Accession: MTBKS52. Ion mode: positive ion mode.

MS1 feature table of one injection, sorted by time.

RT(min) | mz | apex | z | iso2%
0.07 | 147.057 | 4.1e0 | - | -
0.08 | 163.930 | 4.7e0 | - | -
0.08 | 453.769 | 2.0e0 | - | -
0.10 | 118.948 | 8.1e0 | - | -
0.11 | 112.965 | 1.1e1 | - | -
0.12 | 112.018 | 3.0e0 | - | -
0.13 | 263.868 | 6.1e0 | - | -
0.14 | 145.939 | 2.6e1 | - | -
0.14 | 112.957 | 1.3e1 | - | -
0.14 | 241.874 | 6.1e0 | - | -
0.15 | 100.515 | 3.0e0 | - | -
0.16 | 115.974 | 7.1e0 | - | -
0.17 | 114.977 | 1.5e1 | - | -
0.17 | 195.907 | 9.1e0 | - | -
0.17 | 235.882 | 3.0e0 | - | -
0.20 | 118.941 | 7.1e0 | - | -
0.21 | 107.958 | 8.1e0 | - | -
0.21 | 155.008 | 5.6e0 | - | -
0.22 | 157.046 | 4.1e0 | - | -
0.22 | 124.961 | 3.0e0 | - | -
0.25 | 158.966 | 8.1e1 | - | -
0.25 | 186.959 | 2.7e1 | - | -
0.25 | 170.005 | 2.0e0 | - | -
0.28 | 156.970 | 9.1e0 | - | -
0.28 | 118.941 | 7.7e0 | - | -
0.28 | 101.968 | 4.1e0 | - | -
0.28 | 272.873 | 3.0e0 | - | -
0.29 | 115.982 | 5.1e0 | - | -
0.30 | 128.954 | 3.8e1 | - | -
0.30 | 151.946 | 5.1e0 | - | -
0.32 | 117.939 | 2.1e1 | - | -
0.32 | 114.075 | 1.3e1 | - | -
0.33 | 111.975 | 6.1e0 | - | -
0.33 | 128.032 | 4.1e0 | - | -
0.35 | 139.969 | 8.1e0 | - | -
0.36 | 142.974 | 1.1e1 | - | -
0.36 | 163.948 | 7.1e0 | - | -
0.37 | 149.066 | 4.1e0 | - | -
0.37 | 101.961 | 2.0e0 | - | -
0.38 | 258.887 | 6.1e0 | - | -
